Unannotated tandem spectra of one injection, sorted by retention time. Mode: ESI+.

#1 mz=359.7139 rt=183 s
105.032; 0.13
120.077; 0.11
132.081; 0.09
133.086; 0.16
150.066; 0.10
162.069; 0.08
163.075; 0.53
164.077; 0.11
186.100; 0.10
187.080; 0.09
210.115; 0.16
232.127; 0.09
235.744; 0.10
294.182; 0.13
329.178; 0.09
340.206; 0.26
340.710; 0.25
341.202; 0.10
343.155; 0.16
351.200; 1.00
351.697; 0.21
357.158; 0.14

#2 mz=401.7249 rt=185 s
133.085; 0.06
175.093; 0.05
217.082; 0.05
218.085; 0.05
252.125; 0.08
274.139; 0.07
305.159; 0.07
331.178; 0.05
335.150; 0.05
373.127; 0.05
382.221; 0.32
382.722; 0.15
383.230; 0.06
390.733; 0.27
391.234; 0.12
391.736; 0.08
392.238; 0.07
393.210; 1.00
393.710; 0.35
394.212; 0.15
399.245; 0.05
401.722; 0.13

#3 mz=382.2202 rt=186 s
124.078; 0.10
133.088; 0.23
197.107; 0.11
210.114; 0.21
225.035; 0.10
232.123; 0.21
243.121; 0.17
263.148; 0.14
307.181; 0.11
316.133; 0.12
351.202; 0.15
362.727; 0.20
363.225; 0.25
371.205; 0.10
371.237; 0.24
371.732; 0.20
373.215; 1.00
373.714; 0.51
374.215; 0.18
379.692; 0.10
379.839; 0.11
382.216; 0.26

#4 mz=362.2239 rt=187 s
99.044; 0.15
105.035; 0.30
133.084; 0.60
146.095; 0.13
155.100; 0.19
156.099; 0.14
163.075; 1.00
164.077; 0.19
164.106; 0.13
177.111; 0.71
199.127; 0.47
221.137; 0.69
262.119; 0.20
265.170; 0.26
281.111; 0.14
283.169; 0.15
287.179; 0.15
318.199; 0.14
327.225; 0.20
340.207; 0.22
344.165; 0.15
362.225; 0.87

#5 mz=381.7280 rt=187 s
102.069; 0.09
129.969; 0.09
133.086; 0.20
144.077; 0.16
155.097; 0.13
156.174; 0.09
166.088; 0.16
177.110; 0.15
179.126; 0.09
188.102; 0.13
218.101; 0.09
221.136; 0.17
276.154; 0.14
362.220; 0.11
362.721; 0.22
363.226; 0.13
370.738; 0.22
371.238; 0.24
373.212; 1.00
373.713; 0.42
379.218; 0.11
381.729; 0.27

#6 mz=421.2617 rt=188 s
99.041; 0.08
133.088; 0.09
153.057; 0.06
177.110; 0.05
241.132; 0.08
252.122; 0.14
263.148; 0.09
277.089; 0.06
296.155; 0.07
303.149; 0.06
305.158; 0.09
307.173; 0.08
315.682; 0.05
393.204; 0.06
404.230; 0.34
404.735; 0.24
412.745; 0.71
413.248; 0.16
413.747; 0.12
415.223; 1.00
415.723; 0.27
419.230; 0.06

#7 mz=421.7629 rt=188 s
99.044; 0.09
133.086; 0.16
177.115; 0.08
205.093; 0.08
247.099; 0.07
259.092; 0.08
261.108; 0.08
272.166; 0.11
274.137; 0.08
277.110; 0.07
340.173; 0.08
347.169; 0.12
383.228; 0.09
393.218; 0.08
404.235; 0.33
404.736; 0.28
412.745; 0.39
413.247; 0.47
415.222; 1.00
415.725; 0.45
416.226; 0.09
421.757; 0.08

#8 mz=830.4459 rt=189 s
105.073; 0.10
161.059; 0.09
188.140; 0.11
227.175; 0.11
238.107; 0.10
271.088; 0.09
291.098; 0.09
293.212; 0.09
317.056; 0.10
327.197; 0.09
341.153; 0.11
405.187; 0.10
417.229; 0.13
425.810; 0.09
429.114; 0.09
527.222; 0.09
541.321; 0.10
590.256; 0.09
662.660; 0.09
683.227; 0.07
826.479; 0.06
830.447; 1.00

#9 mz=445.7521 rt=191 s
111.042; 0.13
133.087; 0.29
177.113; 0.12
221.137; 0.12
262.905; 0.11
263.149; 0.16
296.154; 0.23
331.173; 0.12
391.197; 0.14
426.250; 0.19
426.392; 0.11
426.752; 0.20
434.758; 0.59
435.261; 0.26
435.756; 0.12
436.259; 0.10
437.236; 1.00
437.738; 0.74
438.246; 0.10
443.165; 0.11
443.277; 0.28
445.750; 0.66

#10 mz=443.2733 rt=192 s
99.050; 0.08
111.083; 0.09
120.085; 0.08
129.059; 0.08
133.085; 0.18
205.066; 0.08
228.126; 0.09
281.134; 0.12
303.082; 0.09
318.166; 0.08
426.247; 0.18
434.697; 0.08
434.761; 0.78
435.149; 0.10
435.260; 0.26
435.759; 0.10
436.294; 0.09
437.239; 1.00
437.737; 0.31
438.234; 0.16
441.247; 0.09
443.275; 0.30

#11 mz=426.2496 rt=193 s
133.085; 0.29
166.086; 0.12
177.114; 0.25
210.113; 0.10
211.140; 0.10
239.142; 0.10
251.081; 0.12
254.130; 0.20
285.161; 0.11
315.153; 0.11
381.201; 0.10
388.369; 0.14
397.237; 0.11
406.246; 0.27
406.746; 0.33
414.754; 0.26
415.265; 0.22
415.767; 0.32
417.240; 1.00
417.741; 0.45
418.245; 0.12
426.244; 0.23

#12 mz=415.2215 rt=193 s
124.029; 0.04
133.085; 0.11
144.076; 0.04
146.095; 0.05
155.100; 0.07
166.093; 0.04
168.070; 0.04
177.110; 0.04
188.100; 0.04
189.128; 0.04
199.127; 0.04
205.125; 0.07
210.116; 0.04
221.141; 0.04
232.119; 0.04
233.077; 1.00
234.083; 0.16
241.150; 0.04
283.021; 0.04
283.173; 0.04
299.056; 0.04
299.131; 0.04

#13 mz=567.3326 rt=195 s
129.102; 0.14
131.091; 0.09
133.086; 0.19
149.093; 0.09
159.117; 0.09
177.113; 0.16
231.054; 0.09
349.185; 0.11
365.136; 0.12
367.198; 0.12
412.475; 0.10
448.757; 0.09
511.284; 0.09
514.319; 0.12
523.819; 0.11
556.318; 0.16
556.806; 0.15
557.319; 0.14
564.816; 0.23
565.326; 0.15
565.825; 0.12
567.330; 1.00

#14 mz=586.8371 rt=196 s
111.044; 0.13
133.084; 0.16
134.087; 0.09
305.151; 0.16
316.119; 0.08
331.174; 0.11
379.185; 0.09
394.213; 0.13
437.240; 0.12
481.258; 0.10
567.334; 0.19
567.835; 0.15
575.856; 0.33
576.345; 0.17
576.840; 0.15
578.317; 0.35
578.822; 0.34
579.319; 0.20
584.352; 0.17
584.672; 0.10
584.853; 0.27
586.832; 1.00

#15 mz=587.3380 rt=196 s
133.086; 0.26
207.112; 0.15
217.102; 0.21
239.153; 0.24
244.136; 0.15
255.038; 0.15
271.121; 0.15
327.194; 0.28
393.209; 0.17
512.859; 0.15
558.825; 0.17
563.393; 0.15
567.836; 0.24
575.845; 0.35
578.089; 0.18
578.315; 1.00
578.829; 0.64
579.324; 0.28
584.284; 0.15
584.355; 0.23
584.857; 0.27
587.337; 0.88

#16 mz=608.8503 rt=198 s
133.085; 0.12
151.037; 0.09
169.048; 0.07
261.128; 0.07
265.142; 0.08
313.087; 0.06
349.180; 0.07
365.127; 0.07
393.208; 0.07
481.268; 0.10
572.905; 0.06
589.343; 0.06
589.840; 0.07
597.855; 0.27
598.358; 0.14
598.858; 0.13
600.336; 0.35
600.832; 0.21
606.370; 0.23
606.871; 0.30
607.297; 0.06
608.847; 1.00

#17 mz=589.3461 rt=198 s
133.087; 0.12
181.127; 0.06
199.094; 0.07
219.103; 0.06
282.145; 0.06
285.202; 0.06
306.201; 0.06
325.190; 0.07
337.104; 0.17
382.728; 0.06
409.127; 0.07
423.200; 0.06
481.261; 0.07
501.406; 0.08
514.797; 0.07
545.316; 0.07
578.316; 0.17
579.299; 0.07
585.590; 0.07
586.836; 0.28
587.335; 0.13
589.344; 1.00

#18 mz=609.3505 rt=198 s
129.102; 0.18
133.083; 0.30
261.133; 0.27
265.130; 0.15
283.155; 0.19
327.213; 0.16
349.182; 0.16
365.132; 0.21
393.207; 0.39
437.234; 0.66
481.270; 0.18
589.338; 0.17
597.862; 0.43
598.358; 0.30
600.334; 0.99
600.834; 0.33
601.333; 0.18
606.367; 0.74
606.868; 0.37
607.213; 0.18
607.360; 0.39
609.348; 1.00

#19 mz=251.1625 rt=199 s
99.988; 0.05
123.009; 0.04
157.027; 0.06
168.067; 0.06
172.076; 0.05
177.056; 0.05
185.136; 0.05
191.138; 0.05
208.126; 0.05
216.103; 0.05
217.075; 0.05
223.100; 0.05
249.109; 0.05
249.137; 0.04
251.162; 1.00

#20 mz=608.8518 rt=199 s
111.045; 0.22
133.086; 0.32
137.057; 0.20
138.063; 0.15
152.153; 0.15
217.108; 0.17
313.079; 0.24
337.106; 0.18
349.177; 0.18
393.212; 0.16
437.237; 0.23
481.252; 0.19
505.247; 0.19
589.339; 0.20
597.854; 0.32
598.359; 0.17
600.328; 0.41
601.336; 0.35
601.838; 0.20
606.370; 0.40
606.868; 0.44
608.851; 1.00

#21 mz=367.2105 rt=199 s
105.041; 0.04
109.108; 0.04
123.039; 0.04
177.106; 0.05
185.117; 0.04
211.071; 0.04
228.090; 0.05
234.071; 0.05
251.124; 0.13
255.162; 0.05
266.148; 0.04
267.155; 0.04
282.139; 0.04
293.132; 0.08
308.163; 0.04
309.169; 0.08
331.151; 0.04
354.265; 0.04
365.136; 1.00
365.280; 0.04
365.392; 0.03
367.207; 0.54

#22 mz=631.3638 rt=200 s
95.047; 0.11
111.044; 0.09
133.086; 0.20
177.112; 0.15
217.100; 0.10
261.129; 0.10
349.178; 0.11
393.211; 0.26
437.236; 0.19
439.248; 0.09
529.274; 0.10
609.328; 0.14
612.370; 0.12
619.865; 0.10
620.374; 0.18
622.348; 0.29
622.844; 0.29
623.348; 0.14
628.383; 0.34
628.886; 0.39
629.383; 0.19
631.359; 1.00

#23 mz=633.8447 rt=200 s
121.100; 0.08
199.091; 0.10
261.129; 0.12
305.158; 0.13
349.178; 0.10
365.134; 0.09
393.205; 0.16
437.244; 0.12
481.264; 0.12
508.268; 0.08
525.157; 0.08
543.618; 0.07
599.334; 0.10
605.316; 0.08
622.348; 0.37
622.846; 0.13
623.346; 0.15
630.331; 0.28
630.855; 0.67
631.367; 0.37
631.862; 0.30
633.841; 1.00

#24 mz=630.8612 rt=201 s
109.062; 0.09
111.043; 0.10
133.085; 0.15
305.165; 0.19
365.138; 0.12
407.189; 0.09
437.234; 0.18
481.271; 0.11
482.280; 0.11
525.287; 0.19
568.170; 0.10
611.355; 0.18
619.869; 0.31
620.877; 0.21
622.344; 0.39
622.846; 0.14
623.346; 0.11
625.955; 0.11
628.210; 0.10
628.380; 0.50
628.881; 0.55
630.857; 1.00

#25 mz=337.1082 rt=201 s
121.082; 0.07
135.117; 0.05
161.057; 0.07
172.118; 0.07
179.086; 0.06
260.069; 0.07
282.165; 0.07
293.056; 0.07
298.084; 0.06
305.176; 0.06
318.676; 0.06
321.159; 0.06
326.206; 0.06
335.119; 0.04
335.180; 0.19
337.105; 1.00

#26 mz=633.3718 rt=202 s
100.050; 0.08
121.104; 0.08
173.081; 0.07
219.130; 0.08
221.135; 0.06
222.125; 0.07
239.145; 0.10
265.163; 0.09
291.175; 0.07
337.103; 0.08
365.134; 0.18
366.139; 0.07
375.195; 0.09
429.098; 0.07
483.276; 0.07
515.307; 0.07
549.302; 0.06
602.199; 0.07
606.799; 0.07
611.175; 0.07
630.852; 0.12
633.370; 1.00

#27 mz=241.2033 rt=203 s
91.054; 0.06
101.952; 0.08
112.992; 0.04
137.158; 0.05
140.141; 0.05
143.107; 0.04
169.977; 0.05
175.106; 0.04
183.100; 0.07
191.063; 0.06
193.097; 0.06
199.066; 0.06
200.089; 0.06
209.151; 0.09
209.174; 0.06
216.036; 0.05
220.095; 0.05
222.118; 0.05
239.088; 0.16
239.166; 0.06
239.240; 0.08
241.203; 1.00

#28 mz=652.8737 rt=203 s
133.084; 0.28
158.088; 0.12
177.111; 0.13
239.142; 0.15
261.128; 0.18
263.131; 0.12
305.148; 0.18
337.103; 0.75
349.189; 0.16
393.211; 0.28
396.280; 0.13
437.233; 0.14
463.256; 0.18
481.261; 0.14
633.372; 0.14
641.884; 0.46
642.889; 0.14
644.368; 0.18
650.395; 0.53
650.894; 0.76
651.371; 0.12
652.871; 1.00

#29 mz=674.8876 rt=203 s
133.085; 0.12
195.122; 0.14
261.133; 0.10
327.201; 0.11
331.174; 0.11
335.178; 0.08
337.101; 0.10
344.116; 0.09
349.182; 0.16
350.183; 0.15
365.137; 0.11
437.237; 0.08
438.242; 0.10
600.336; 0.12
636.514; 0.08
663.897; 0.31
664.399; 0.14
664.901; 0.19
666.372; 0.21
672.404; 0.68
672.904; 0.57
674.883; 1.00

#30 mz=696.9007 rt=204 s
123.084; 0.10
247.140; 0.12
287.146; 0.10
313.174; 0.11
353.201; 0.10
365.153; 0.11
393.208; 0.20
430.112; 0.14
481.267; 0.12
482.319; 0.10
516.142; 0.10
525.283; 0.12
652.342; 0.10
685.913; 0.16
686.426; 0.11
688.389; 0.24
688.884; 0.15
694.424; 0.21
694.922; 0.17
694.987; 0.11
695.217; 0.14
696.895; 1.00

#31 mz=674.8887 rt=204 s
111.043; 0.06
133.085; 0.12
261.123; 0.05
305.157; 0.06
349.184; 0.04
365.137; 0.21
393.213; 0.08
437.238; 0.05
481.253; 0.12
525.291; 0.06
611.337; 0.05
655.387; 0.04
663.898; 0.19
664.390; 0.13
664.898; 0.05
666.373; 0.14
666.876; 0.12
667.359; 0.04
672.408; 0.60
672.909; 0.38
673.031; 0.04
674.884; 1.00

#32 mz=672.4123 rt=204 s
133.085; 0.26
181.046; 0.12
199.093; 0.09
261.127; 0.10
327.209; 0.11
349.181; 0.11
375.196; 0.09
412.177; 0.08
437.236; 0.13
438.233; 0.12
481.258; 0.12
482.264; 0.08
525.293; 0.14
655.367; 0.09
663.897; 0.17
664.392; 0.13
664.898; 0.11
666.370; 0.31
666.873; 0.12
667.369; 0.10
667.895; 0.10
672.410; 1.00

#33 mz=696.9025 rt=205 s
133.086; 0.20
199.097; 0.08
211.113; 0.08
239.147; 0.08
261.131; 0.08
437.230; 0.07
481.263; 0.09
487.178; 0.08
556.211; 0.07
677.379; 0.11
685.914; 0.14
686.410; 0.23
686.475; 0.09
686.911; 0.11
688.385; 0.18
688.886; 0.11
689.393; 0.13
693.321; 0.09
694.424; 0.66
694.923; 0.50
695.227; 0.08
696.899; 1.00

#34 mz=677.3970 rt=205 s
108.074; 0.10
133.086; 0.15
177.109; 0.23
221.133; 0.09
239.120; 0.11
243.118; 0.12
332.161; 0.12
337.103; 0.25
365.135; 0.58
366.189; 0.09
384.114; 0.13
437.230; 0.09
481.270; 0.17
525.295; 0.10
611.333; 0.10
637.880; 0.10
666.365; 0.21
674.371; 0.18
674.886; 0.39
675.387; 0.72
675.848; 0.16
677.388; 1.00

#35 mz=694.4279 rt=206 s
91.048; 0.12
132.117; 0.11
133.086; 0.26
163.092; 0.12
177.117; 0.11
305.159; 0.14
345.212; 0.12
349.190; 0.23
365.133; 0.21
393.205; 0.19
420.681; 0.12
437.239; 0.38
481.261; 0.33
525.288; 0.17
551.303; 0.16
569.307; 0.17
667.172; 0.13
685.910; 0.42
686.404; 0.17
687.414; 0.16
688.387; 0.50
694.423; 1.00

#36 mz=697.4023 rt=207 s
131.069; 0.16
133.086; 0.21
177.112; 0.11
287.147; 0.18
350.198; 0.12
351.211; 0.14
393.213; 0.11
437.236; 0.30
481.259; 0.17
488.948; 0.13
525.299; 0.11
526.287; 0.16
551.301; 0.12
569.309; 0.15
685.909; 0.19
688.385; 0.26
688.889; 0.28
689.380; 0.14
694.414; 1.00
694.918; 0.56
695.421; 0.33
697.399; 0.58

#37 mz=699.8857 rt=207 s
95.048; 0.07
131.071; 0.08
133.086; 0.12
181.053; 0.10
303.220; 0.07
305.152; 0.07
343.105; 0.14
349.177; 0.09
393.209; 0.10
437.231; 0.14
438.240; 0.08
525.295; 0.09
688.383; 0.13
688.887; 0.19
696.365; 0.19
696.409; 0.11
696.897; 0.66
697.246; 0.21
697.400; 0.31
697.896; 0.23
698.248; 0.13
699.885; 1.00

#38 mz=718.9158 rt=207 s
113.060; 0.04
133.087; 0.09
144.077; 0.05
177.111; 0.04
181.048; 0.06
186.133; 0.05
199.097; 0.05
243.117; 0.04
261.130; 0.04
343.099; 0.04
393.205; 0.05
463.260; 0.05
481.258; 0.08
569.306; 0.06
707.925; 0.13
708.419; 0.14
710.402; 0.13
710.908; 0.06
711.404; 0.05
716.434; 0.51
716.938; 0.37
718.910; 1.00

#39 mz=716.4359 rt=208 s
131.070; 0.12
132.067; 0.09
133.085; 0.29
177.111; 0.10
181.047; 0.11
305.155; 0.10
349.190; 0.10
393.210; 0.10
437.241; 0.13
447.104; 0.10
481.260; 0.13
520.261; 0.09
525.283; 0.19
565.278; 0.09
654.344; 0.10
697.362; 0.09
699.428; 0.12
707.919; 0.10
708.421; 0.10
710.901; 0.10
711.412; 0.11
716.435; 1.00

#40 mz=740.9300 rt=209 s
133.086; 0.10
144.082; 0.07
199.094; 0.07
283.173; 0.07
287.149; 0.07
297.188; 0.06
301.126; 0.10
309.082; 0.07
366.768; 0.06
375.152; 0.06
380.226; 0.07
437.238; 0.11
481.261; 0.08
729.932; 0.10
730.444; 0.08
732.416; 0.13
732.927; 0.11
737.065; 0.07
738.449; 0.34
738.953; 0.53
739.218; 0.15
740.926; 1.00

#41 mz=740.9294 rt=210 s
133.086; 0.15
178.116; 0.06
215.105; 0.05
261.135; 0.06
337.101; 0.05
349.175; 0.06
393.212; 0.06
437.240; 0.07
481.266; 0.08
525.293; 0.11
570.310; 0.05
613.344; 0.05
699.397; 0.06
724.087; 0.05
729.929; 0.17
730.437; 0.08
732.404; 0.07
732.927; 0.11
738.448; 0.54
738.954; 0.43
739.219; 0.06
740.926; 1.00

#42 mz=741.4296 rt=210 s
133.085; 0.15
177.117; 0.13
305.156; 0.09
344.238; 0.08
437.235; 0.12
481.268; 0.15
482.278; 0.14
518.269; 0.08
569.306; 0.10
676.298; 0.08
695.234; 0.08
729.939; 0.10
730.439; 0.23
730.929; 0.16
732.406; 0.12
738.451; 0.32
738.952; 0.56
739.227; 0.16
739.315; 0.09
739.360; 0.09
739.459; 0.24
741.429; 1.00

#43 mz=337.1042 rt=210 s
111.081; 0.07
163.074; 0.05
167.141; 0.06
174.074; 0.06
180.072; 0.06
184.096; 0.07
199.060; 0.06
203.038; 0.06
208.106; 0.06
215.018; 0.07
255.066; 0.06
279.154; 0.06
281.134; 0.05
281.174; 0.05
282.216; 0.06
289.121; 0.05
299.224; 0.07
331.242; 0.06
335.143; 0.05
335.183; 0.20
335.237; 0.06
337.104; 1.00

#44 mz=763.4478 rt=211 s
113.060; 0.17
133.086; 0.34
134.096; 0.10
151.100; 0.10
153.054; 0.10
155.068; 0.16
177.113; 0.20
197.107; 0.10
239.147; 0.11
243.122; 0.13
261.129; 0.20
393.213; 0.14
419.246; 0.11
438.250; 0.14
525.292; 0.14
555.826; 0.11
567.282; 0.12
754.426; 0.23
760.461; 1.00
760.960; 0.44
761.468; 0.23
761.615; 0.11

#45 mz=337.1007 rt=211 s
121.093; 0.06
175.078; 0.09
203.134; 0.07
226.086; 0.07
272.088; 0.08
275.166; 0.06
279.158; 0.06
329.168; 0.06
335.149; 0.12
335.182; 0.22
335.299; 0.07
337.104; 1.00

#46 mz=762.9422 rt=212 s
121.087; 0.16
135.109; 0.16
151.039; 0.16
154.054; 0.16
181.047; 0.55
217.166; 0.16
230.143; 0.17
267.161; 0.17
283.173; 0.40
343.098; 0.21
349.183; 0.16
392.915; 0.16
473.656; 0.18
481.263; 0.16
525.285; 0.25
613.335; 0.17
712.110; 0.17
752.437; 0.17
754.944; 0.20
760.466; 0.60
760.960; 0.73
762.939; 1.00

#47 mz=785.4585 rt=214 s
104.069; 0.13
133.086; 0.21
177.111; 0.24
221.106; 0.12
305.154; 0.16
339.125; 0.10
349.192; 0.12
365.135; 1.00
366.139; 0.37
367.204; 0.11
368.212; 0.13
371.228; 0.17
417.217; 0.10
429.260; 0.11
481.265; 0.15
525.297; 0.10
666.766; 0.11
776.441; 0.12
782.472; 0.34
782.980; 0.30
783.471; 0.16
785.450; 0.38

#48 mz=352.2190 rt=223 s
103.075; 0.12
133.100; 0.13
153.106; 0.13
155.145; 0.12
185.114; 0.13
211.135; 0.12
217.127; 0.12
231.139; 0.13
248.141; 0.12
255.060; 0.09
309.167; 0.11
311.116; 0.13
317.210; 0.10
331.158; 0.13
350.164; 0.13
350.205; 0.25
352.218; 1.00

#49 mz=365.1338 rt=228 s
105.069; 0.05
121.104; 0.05
151.036; 0.05
152.062; 0.06
186.029; 0.05
188.085; 0.05
265.141; 0.05
305.061; 0.06
321.094; 0.05
326.870; 0.05
346.184; 0.06
363.203; 0.05
365.136; 1.00

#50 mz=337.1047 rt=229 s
143.040; 0.09
155.110; 0.08
161.997; 0.09
162.980; 0.08
178.132; 0.07
179.002; 0.11
193.028; 0.08
196.120; 0.08
197.071; 0.08
198.172; 0.07
200.150; 0.09
212.138; 0.08
223.083; 0.08
239.083; 0.07
269.036; 0.08
279.060; 0.11
279.105; 0.10
297.062; 0.09
317.043; 0.07
317.177; 0.08
335.183; 0.17
337.104; 1.00

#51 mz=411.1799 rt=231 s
116.075; 0.04
143.088; 0.05
171.099; 0.04
183.018; 0.05
191.097; 0.05
204.105; 0.05
207.101; 0.05
217.083; 1.00
218.085; 0.16
231.094; 0.03
254.143; 0.05
263.070; 0.04
287.052; 0.04
303.020; 0.04
359.275; 0.05
378.102; 0.05
389.177; 0.04
391.207; 0.06
395.205; 0.04
395.241; 0.04
409.138; 0.04
409.215; 0.06

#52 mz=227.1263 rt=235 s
101.059; 0.07
111.079; 0.08
149.059; 0.08
155.108; 0.08
159.966; 0.07
161.989; 0.09
162.007; 0.14
163.939; 0.17
178.998; 0.08
181.944; 0.07
183.950; 0.07
186.955; 0.07
189.090; 0.07
192.098; 0.10
192.139; 0.07
204.960; 0.12
207.083; 0.08
210.110; 0.07
211.063; 0.08
225.106; 0.12
225.199; 0.07
227.124; 1.00

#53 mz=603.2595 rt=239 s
102.051; 0.06
123.081; 0.05
163.074; 0.06
193.069; 0.05
207.115; 0.05
235.131; 0.06
249.185; 0.06
250.146; 0.06
261.108; 0.25
296.106; 0.05
309.113; 0.07
322.064; 0.06
329.243; 0.06
342.208; 0.06
365.134; 1.00
366.136; 0.28
367.150; 0.05
440.111; 0.07
468.741; 0.07
519.717; 0.07
600.678; 0.06
601.272; 0.06

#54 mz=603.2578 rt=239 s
91.052; 0.07
114.104; 0.06
161.087; 0.05
163.084; 0.07
175.009; 0.06
203.032; 0.06
209.117; 0.07
245.935; 0.07
261.107; 0.32
313.783; 0.06
330.038; 0.06
337.112; 0.07
339.173; 0.06
363.171; 0.06
365.135; 1.00
366.141; 0.32
433.185; 0.13
449.137; 0.07
482.145; 0.06
532.321; 0.06
560.345; 0.06
586.014; 0.07

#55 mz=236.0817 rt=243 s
82.952; 0.01
105.033; 0.14
115.058; 0.01
117.091; 0.06
123.043; 0.02
131.084; 0.01
163.075; 1.00
209.065; 0.01
214.080; 0.01
215.111; 0.01
229.094; 0.01
236.081; 0.07

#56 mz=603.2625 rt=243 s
130.066; 0.07
135.077; 0.07
165.127; 0.07
185.114; 0.08
197.015; 0.15
199.130; 0.09
210.084; 0.08
215.019; 0.09
242.121; 0.07
261.110; 0.46
262.113; 0.15
267.080; 0.07
347.721; 0.09
362.058; 0.09
365.137; 1.00
366.138; 0.25
367.148; 0.12
372.125; 0.10
373.046; 0.08
374.969; 0.11
484.750; 0.08
491.978; 0.10

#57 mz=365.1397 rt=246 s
167.067; 0.07
171.120; 0.07
179.070; 0.05
179.104; 0.05
189.128; 0.05
203.943; 0.05
215.038; 0.06
221.157; 0.05
233.111; 0.06
243.105; 0.11
244.991; 0.06
265.140; 0.05
275.199; 0.05
307.197; 0.06
310.131; 0.06
324.696; 0.06
329.204; 0.06
331.133; 0.06
346.251; 0.06
363.178; 0.04
363.209; 0.09
365.136; 1.00

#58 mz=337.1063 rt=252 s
95.086; 0.07
121.065; 0.06
181.130; 0.07
188.012; 0.07
235.046; 0.06
236.123; 0.07
255.060; 0.06
263.123; 0.07
265.999; 0.07
335.124; 0.05
335.183; 0.07
335.224; 0.14
337.103; 1.00

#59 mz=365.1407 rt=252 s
131.971; 0.05
141.093; 0.04
166.099; 0.05
167.071; 0.04
211.100; 0.04
226.110; 0.05
233.059; 0.05
243.103; 0.05
248.100; 0.05
293.202; 0.05
306.062; 0.04
326.019; 0.04
347.193; 0.04
363.216; 0.06
365.136; 1.00

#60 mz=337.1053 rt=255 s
112.967; 0.06
113.070; 0.06
185.118; 0.06
221.121; 0.05
233.117; 0.06
254.134; 0.07
274.087; 0.04
275.978; 0.05
317.042; 0.05
317.202; 0.05
335.144; 0.05
335.181; 0.08
335.219; 0.21
337.104; 1.00

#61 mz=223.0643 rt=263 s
109.064; 0.17
110.974; 0.16
131.084; 0.16
133.012; 0.19
137.011; 0.17
140.965; 0.17
145.048; 0.20
146.057; 0.21
151.028; 0.19
152.094; 0.16
164.070; 0.20
164.984; 0.30
169.033; 0.17
171.011; 0.18
180.977; 0.16
191.999; 0.16
193.047; 0.20
196.972; 0.33
207.032; 1.00
208.029; 0.36
216.115; 0.18
223.063; 0.97

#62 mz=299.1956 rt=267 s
105.075; 0.06
109.101; 0.07
110.061; 0.04
112.074; 0.05
120.081; 0.04
141.064; 0.04
179.182; 0.04
183.175; 0.07
200.199; 0.07
207.012; 0.04
224.238; 0.04
231.209; 0.04
236.237; 0.16
243.053; 0.04
257.247; 0.08
264.229; 0.08
266.247; 1.00
266.869; 0.04
278.133; 0.04
281.151; 0.05
284.258; 0.12
299.195; 0.10

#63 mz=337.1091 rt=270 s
93.071; 0.05
193.092; 0.05
263.160; 0.05
282.166; 0.05
294.276; 0.05
310.864; 0.06
316.285; 0.05
318.215; 0.05
335.171; 0.04
335.196; 0.08
335.228; 0.05
337.104; 1.00

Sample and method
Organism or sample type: Homo sapiens
Mass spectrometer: maXis
Run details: material: skin swab
Title: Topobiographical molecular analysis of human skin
